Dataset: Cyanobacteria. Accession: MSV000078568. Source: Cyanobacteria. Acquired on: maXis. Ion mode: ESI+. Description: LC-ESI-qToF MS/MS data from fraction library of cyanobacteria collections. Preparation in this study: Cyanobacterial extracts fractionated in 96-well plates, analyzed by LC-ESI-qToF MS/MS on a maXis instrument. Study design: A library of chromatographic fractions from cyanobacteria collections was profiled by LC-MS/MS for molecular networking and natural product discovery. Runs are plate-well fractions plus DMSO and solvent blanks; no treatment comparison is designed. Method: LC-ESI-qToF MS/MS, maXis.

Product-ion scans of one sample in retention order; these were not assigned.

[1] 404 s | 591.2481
40-100%: 307.225
10-40%: 308.228 / 309.232 / 340.103
0-10%: 133.088 / 156.073 / 279.160 / 306.247 / 306.944 / 307.122 / 319.226 / 348.249 / 455.295 / 589.369

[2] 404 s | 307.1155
40-100%: 305.160 / 305.210
10-40%: 149.026 / 151.113 / 160.988 / 196.995 / 197.194 / 207.210 / 249.180 / 251.060 / 265.249 / 271.169 / 282.026 / 296.166

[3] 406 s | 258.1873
40-100%: 130.002 / 136.084 / 139.075 / 167.036 / 179.174 / 191.182 / 202.132 / 215.199 / 217.881 / 219.116 / 242.169 / 256.261 / 256.296

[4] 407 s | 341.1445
40-100%: 142.941 / 143.951 / 207.102 / 208.097 / 236.147 / 265.217 / 271.169 / 271.978 / 280.285 / 293.177 / 303.180 / 320.921 / 321.220 / 330.141

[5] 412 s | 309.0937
40-100%: 271.163 / 307.140 / 307.227
10-40%: 149.026 / 149.092 / 207.205 / 221.149 / 230.992 / 243.217 / 255.138 / 283.153 / 291.197 / 292.203 / 293.245

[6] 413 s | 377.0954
40-100%: 247.147 / 309.147 / 309.201 / 310.212 / 316.154 / 375.251
10-40%: 74.975 / 145.097 / 185.130 / 191.187 / 242.040 / 298.115 / 301.170 / 324.188

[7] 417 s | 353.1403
40-100%: 277.180
10-40%: 111.046 / 137.062 / 163.110 / 221.189 / 278.179 / 323.223
0-10%: 151.108 / 157.103 / 161.137 / 181.104 / 189.131 / 213.162 / 214.180

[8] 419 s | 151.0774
40-100%: 135.104
10-40%: 62.914 / 104.051 / 122.083 / 132.004 / 134.095 / 135.051 / 136.106 / 136.898 / 149.113

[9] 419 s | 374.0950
40-100%: 119.089 / 138.065 / 168.113 / 188.142 / 244.168 / 309.200 / 315.892 / 324.219 / 327.215 / 337.270 / 344.139 / 347.213 / 364.857 / 372.269

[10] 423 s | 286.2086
40-100%: 284.330
10-40%: 95.087 / 99.087 / 107.087 / 121.106 / 186.160 / 214.166 / 220.945 / 251.212 / 252.940 / 268.309 / 270.316 / 283.318 / 284.166

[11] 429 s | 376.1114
40-100%: 129.159 / 137.136 / 151.132 / 214.883 / 283.133 / 288.949 / 299.115 / 303.224 / 319.120 / 331.193 / 334.243 / 335.126 / 337.235 / 338.224

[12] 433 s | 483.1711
40-100%: 480.225 / 481.255
10-40%: 134.981 / 199.115 / 219.095 / 228.827 / 253.227 / 301.169 / 311.195 / 351.188 / 384.325 / 441.334 / 480.508 / 481.340

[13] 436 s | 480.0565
40-100%: 139.112 / 143.086 / 186.119 / 195.067 / 205.194 / 207.099 / 209.028 / 224.016 / 227.168 / 248.186 / 352.942 / 448.201 / 462.334 / 478.278

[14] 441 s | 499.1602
40-100%: 439.281 / 440.285 / 455.311
10-40%: 140.076 / 158.965 / 161.130 / 259.172 / 284.197 / 319.223 / 338.225 / 357.255 / 433.732 / 497.278 / 497.338

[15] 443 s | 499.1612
40-100%: 439.283 / 440.284
10-40%: 133.090 / 158.962 / 226.950 / 232.971 / 255.230 / 355.266 / 395.244 / 452.841 / 455.303 / 459.346 / 481.335 / 497.352

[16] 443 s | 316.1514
40-100%: 105.070 / 107.091 / 121.104 / 122.097 / 134.959 / 170.929 / 171.096 / 190.132 / 194.173 / 207.044 / 252.203 / 279.243 / 299.208 / 314.344

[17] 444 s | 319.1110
40-100%: 316.261 / 317.205 / 317.265
10-40%: 105.069 / 140.147 / 185.178 / 201.103 / 205.196 / 222.107 / 255.134 / 299.166 / 301.905 / 315.164 / 316.231

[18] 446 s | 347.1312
40-100%: 175.073 / 185.046 / 345.149 / 345.240
10-40%: 111.117 / 158.902 / 301.878 / 302.937 / 304.216 / 305.050 / 333.297

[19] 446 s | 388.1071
40-100%: 121.029 / 147.120 / 149.020 / 164.180 / 176.111 / 199.118 / 207.170 / 258.109 / 276.125 / 305.909 / 307.153 / 310.212 / 347.254 / 385.234

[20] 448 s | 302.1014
40-100%: 141.157 / 172.097 / 178.992 / 190.083 / 196.116 / 237.160 / 250.165 / 252.152 / 259.143 / 259.168 / 265.998 / 272.164 / 284.277 / 300.323

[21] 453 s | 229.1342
40-100%: 95.087 / 103.076 / 139.112 / 149.136 / 159.137 / 164.153 / 191.180
10-40%: 99.115 / 111.114 / 121.101 / 135.943 / 173.196 / 182.960 / 184.119

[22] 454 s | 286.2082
40-100%: 267.161
10-40%: 179.088 / 183.933 / 201.109 / 223.207 / 229.222 / 234.996 / 247.229 / 248.184 / 257.193 / 266.197 / 268.293 / 284.214 / 284.295

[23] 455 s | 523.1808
40-100%: 273.181 / 297.181
10-40%: 296.989 / 298.185 / 366.792
0-10%: 108.089 / 132.107 / 157.081 / 211.211 / 263.089 / 331.289 / 350.239 / 424.298 / 521.313

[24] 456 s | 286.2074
40-100%: 95.099 / 98.098 / 132.059 / 211.209 / 229.215 / 234.124 / 267.168 / 275.205 / 284.211 / 284.331
10-40%: 183.213 / 189.132 / 236.144 / 239.240

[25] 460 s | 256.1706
40-100%: 99.044 / 102.094 / 105.069 / 163.125 / 185.052 / 195.909 / 203.141 / 225.141 / 229.079 / 233.215 / 237.186

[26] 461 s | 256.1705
40-100%: 94.070 / 102.094 / 128.107 / 144.141 / 154.135 / 161.060 / 163.145 / 181.934 / 194.871 / 212.940 / 215.918 / 232.933 / 237.229
10-40%: 181.051

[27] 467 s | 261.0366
40-100%: 155.110 / 258.278 / 259.283
10-40%: 128.077 / 162.972 / 173.107 / 187.056 / 205.129 / 212.073 / 217.160 / 220.942 / 228.104 / 259.123

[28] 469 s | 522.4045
40-100%: 189.045 / 289.188 / 387.244 / 412.248 / 433.146 / 443.340 / 453.304 / 478.213 / 483.117 / 486.285 / 500.354 / 519.216 / 520.223 / 520.579

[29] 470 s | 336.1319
40-100%: 224.129
10-40%: 49.957 / 154.991 / 178.126 / 192.951 / 195.087 / 196.093 / 207.095 / 239.241 / 243.877 / 252.866 / 257.108 / 277.041 / 303.303

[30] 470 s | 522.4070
40-100%: 219.062 / 220.079 / 270.313 / 304.913 / 375.133 / 389.193 / 427.277 / 477.211 / 478.218 / 479.302 / 480.318 / 516.314 / 519.176 / 520.818

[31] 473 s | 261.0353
40-100%: 97.103 / 129.989 / 133.052 / 149.098 / 241.051 / 258.274 / 259.081 / 259.116 / 259.151 / 259.283

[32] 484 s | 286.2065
40-100%: 243.234
10-40%: 97.101 / 123.110 / 125.132 / 151.156 / 179.894 / 209.894 / 215.057 / 216.205 / 225.226 / 244.234 / 261.240 / 270.053 / 284.295

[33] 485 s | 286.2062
40-100%: 243.231
10-40%: 125.152 / 167.143 / 175.153 / 201.079 / 207.181 / 220.937 / 244.232 / 261.250 / 262.255 / 267.206 / 281.177 / 284.297 / 284.331

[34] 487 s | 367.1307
40-100%: 303.265
10-40%: 117.091 / 245.156 / 249.170 / 265.193 / 281.180 / 285.216 / 299.183 / 301.041 / 304.267 / 313.173 / 321.272 / 349.270 / 351.292

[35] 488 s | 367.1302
40-100%: 105.079 / 137.051 / 299.195 / 303.266 / 304.273 / 365.139
10-40%: 180.979 / 199.148 / 214.165 / 221.058 / 260.123 / 278.846 / 301.214 / 311.145

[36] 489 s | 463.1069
40-100%: 176.034 / 215.957 / 265.105 / 325.233 / 339.142 / 351.191 / 362.272 / 381.319 / 387.079 / 391.253 / 393.212 / 427.734 / 430.322 / 461.289

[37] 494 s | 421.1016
40-100%: 111.120 / 131.088 / 133.105 / 143.988 / 153.060 / 217.181 / 255.089 / 257.159 / 298.233 / 383.174 / 383.332 / 400.200 / 419.114 / 419.281

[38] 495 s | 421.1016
40-100%: 73.024 / 132.060 / 141.968 / 254.123 / 282.175 / 287.194 / 353.263 / 379.254 / 419.257 / 419.358
10-40%: 134.096 / 135.121 / 318.848 / 355.198

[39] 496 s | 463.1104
40-100%: 149.025 / 151.151 / 171.100 / 299.227 / 301.106 / 371.105 / 393.206 / 401.251 / 420.251 / 423.321 / 429.336 / 452.776 / 460.397 / 461.307

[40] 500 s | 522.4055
40-100%: 133.091 / 230.927 / 251.204 / 270.311 / 362.920 / 414.280 / 436.259 / 449.244 / 451.182 / 458.316 / 482.100 / 482.376 / 486.216 / 518.320

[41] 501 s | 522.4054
40-100%: 153.117 / 173.071 / 236.938 / 248.110 / 272.956 / 323.255 / 353.201 / 430.835 / 434.842 / 461.739 / 481.330 / 487.255 / 497.160 / 519.399

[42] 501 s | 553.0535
40-100%: 551.354
10-40%: 115.964 / 135.036 / 171.066 / 193.197 / 199.086 / 216.976 / 231.075 / 410.211 / 419.177 / 423.259 / 469.326 / 510.394 / 550.637

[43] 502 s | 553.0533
40-100%: 508.292 / 551.351
10-40%: 119.085 / 175.074 / 247.095 / 251.217 / 287.260 / 311.921 / 356.068 / 374.826 / 385.863 / 386.337 / 483.355 / 506.043

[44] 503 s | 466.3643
40-100%: 127.081 / 214.255 / 226.957 / 227.129 / 262.920 / 381.148 / 400.252 / 423.288 / 449.336 / 463.272 / 463.361 / 463.408 / 463.779 / 464.536

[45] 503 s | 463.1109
40-100%: 133.089 / 137.090 / 154.054 / 242.289 / 260.133 / 261.251 / 363.269 / 378.905 / 393.204 / 394.211 / 399.289 / 423.327 / 460.239 / 461.316

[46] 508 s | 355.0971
40-100%: 220.940 / 238.946 / 283.176 / 288.918 / 313.291 / 314.295 / 315.154 / 335.290
10-40%: 103.051 / 158.966 / 279.235 / 333.657 / 343.241 / 353.188

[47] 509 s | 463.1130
40-100%: 107.084 / 152.067 / 173.105 / 199.142 / 235.941 / 270.951 / 307.219 / 329.146 / 381.308 / 397.260 / 412.839 / 441.321 / 461.264 / 461.350

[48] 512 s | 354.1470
40-100%: 105.069 / 121.103 / 143.140 / 151.068 / 187.144 / 239.199 / 280.264 / 307.193 / 311.128 / 311.686 / 317.294 / 318.181 / 331.298 / 352.219

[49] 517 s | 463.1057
40-100%: 109.097 / 242.277 / 351.932 / 356.234 / 376.304 / 383.304 / 385.173 / 391.144 / 393.205 / 425.327 / 426.284 / 437.192 / 461.319 / 461.360

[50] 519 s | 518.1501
40-100%: 123.115 / 220.931 / 248.214 / 269.250 / 270.309 / 315.125 / 320.190 / 366.276 / 425.253 / 439.195 / 480.381 / 501.403 / 515.332 / 515.386

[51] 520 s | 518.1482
40-100%: 188.101 / 223.078 / 347.106 / 433.206 / 479.308 / 515.305 / 515.385
10-40%: 147.004 / 207.078 / 458.321 / 461.287 / 476.099 / 485.297 / 507.859

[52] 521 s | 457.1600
40-100%: 81.069 / 215.128 / 270.876 / 283.201 / 310.349 / 349.245 / 373.144 / 455.181 / 455.227 / 455.276 / 455.312
10-40%: 159.125 / 218.115 / 231.085

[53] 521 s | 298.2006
40-100%: 228.234 / 257.245
10-40%: 102.100 / 167.818 / 172.172 / 200.077 / 213.252 / 224.161 / 258.248 / 263.237 / 270.064 / 296.118 / 296.207 / 296.294

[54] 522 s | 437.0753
40-100%: 399.325
10-40%: 147.116 / 159.113 / 171.121 / 199.147 / 201.160 / 245.159 / 353.319 / 355.329 / 371.330 / 372.339 / 382.315 / 400.330 / 417.336

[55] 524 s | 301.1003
40-100%: 257.250 / 258.251
10-40%: 95.087 / 126.104 / 159.133 / 201.182 / 221.224 / 239.241 / 275.264 / 276.260 / 283.164 / 285.113 / 299.186 / 299.315

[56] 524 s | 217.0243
40-100%: 129.111 / 141.173 / 156.996 / 169.107 / 182.139 / 187.131 / 198.220 / 215.090

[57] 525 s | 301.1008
40-100%: 257.248 / 258.250
10-40%: 239.239 / 240.242 / 259.254 / 276.262
0-10%: 137.131 / 179.125 / 221.229 / 222.231 / 275.256 / 283.170 / 299.160 / 299.219

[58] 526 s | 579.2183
40-100%: 301.212
10-40%: 302.215
0-10%: 191.085 / 207.100 / 251.123 / 265.139 / 307.185 / 309.208 / 576.381 / 577.403

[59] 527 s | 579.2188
40-100%: 301.212
10-40%: 302.216
0-10%: 577.401

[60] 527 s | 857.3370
40-100%: 301.212
10-40%: 302.214
0-10%: 198.975 / 238.077 / 245.061 / 289.146 / 299.191 / 304.200 / 433.302 / 448.158 / 503.313 / 533.303 / 780.289
